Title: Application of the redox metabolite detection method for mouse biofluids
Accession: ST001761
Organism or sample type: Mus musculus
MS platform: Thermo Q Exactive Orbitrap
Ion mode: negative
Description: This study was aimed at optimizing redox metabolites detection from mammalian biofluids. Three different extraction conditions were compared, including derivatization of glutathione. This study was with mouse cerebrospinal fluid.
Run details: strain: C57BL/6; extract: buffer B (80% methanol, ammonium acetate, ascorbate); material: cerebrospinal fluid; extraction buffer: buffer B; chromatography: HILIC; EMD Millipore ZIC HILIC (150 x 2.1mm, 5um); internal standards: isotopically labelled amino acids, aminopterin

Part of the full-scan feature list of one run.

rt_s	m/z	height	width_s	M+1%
308	166.958	1.8e4	12	-
308	213.016	1.7e4	12	-
308	166.051	1.6e4	9	-
308	109.030	1.5e4	14	-
310	423.030	2.9e4	16	-
310	236.096	2.2e4	11	-
310	77.970	2.0e4	29	-
311	96.009	6.7e4	30	-
311	229.968	4.3e4	7	-
311	169.087	4.1e4	18	-
311	199.134	2.6e4	51	-
311	213.143	2.5e4	27	-
311	125.007	2.2e4	15	-
311	189.976	1.9e4	20	-
311	297.917	1.9e4	15	-
311	132.930	1.8e4	21	-
311	197.958	1.7e4	17	-
311	167.058	1.7e4	8	-
311	341.196	1.6e4	8	-
311	251.165	1.6e4	8	-
311	153.031	1.6e4	9	-
313	202.024	4.7e4	17	-
313	93.019	3.4e4	20	-
313	262.153	2.8e4	6	-
313	295.940	2.4e4	21	-
313	133.066	2.3e4	97	-
313	151.051	2.3e4	14	-
313	170.082	1.8e4	8	-
313	163.077	1.7e4	20	-
313	113.036	1.7e4	18	-
314	91.040	3.3e4	89	-
314	211.134	2.9e4	39	-
314	89.002	2.9e4	18	-
314	153.092	2.8e4	35	-
314	358.881	1.7e4	23	-
316	149.995	3.2e4	27	-
316	163.025	2.7e4	32	-
316	89.047	2.2e4	9	-
316	149.061	2.0e4	8	-
316	394.966	1.9e4	3	-
316	200.011	1.8e4	6	-
316	134.973	1.7e4	18	-
316	138.942	1.7e4	20	-
316	180.990	1.6e4	24	-
317	167.994	6.3e4	24	-
317	157.051	2.4e4	29	-
317	136.974	2.3e4	8	-
317	251.165	2.3e4	2	-
317	115.021	2.2e4	8	-
317	464.992	1.8e4	5	-
317	201.974	1.7e4	8	-
317	186.013	1.7e4	8	-
317	426.860	1.7e4	7	-
317	395.390	1.6e4	5	-
319	232.925	3.5e4	6	-
319	92.026	2.9e4	8	-
319	214.036	2.4e4	14	-
319	146.046	2.3e4	17	-
319	86.025	1.8e4	41	-
319	145.087	1.8e4	21	-
319	112.004	1.6e4	17	-
320	165.997	2.3e4	53	-
320	167.038	2.2e4	9	-
320	282.911	1.7e4	9	-
320	212.075	1.7e4	8	-
320	180.958	1.7e4	8	-
320	225.150	1.5e4	9	-
322	213.150	2.0e4	27	-
322	94.977	1.9e4	8	-
322	166.023	1.7e4	14	-
322	141.056	1.6e4	8	-
323	221.013	4.4e4	4	-
323	187.061	2.3e4	33	-
323	180.034	1.8e4	9	-
323	235.134	1.6e4	17	-
325	153.092	2.0e4	14	-
325	105.056	1.9e4	9	-
325	155.002	1.8e4	8	-
325	166.958	1.8e4	9	-
325	251.096	1.6e4	8	-
326	150.002	3.9e4	166	-
326	93.019	3.0e4	11	-
326	206.047	1.9e4	8	-
326	172.025	1.8e4	6	-
328	123.045	1.7e4	15	-
328	153.031	1.7e4	15	-
328	221.118	1.6e4	5	-
328	224.028	1.5e4	6	-
328	171.078	1.5e4	14	-
329	173.118	1.6e4	27	-
329	305.249	1.5e4	11	-
331	168.013	2.0e4	8	-
331	94.030	1.8e4	11	-
331	339.327	1.7e4	6	-
332	103.015	2.6e4	20	-
332	260.929	2.5e4	29	-
332	132.868	1.8e4	12	-
332	206.047	1.7e4	8	-
332	130.051	1.5e4	24	-
334	334.897	4.1e4	17	-
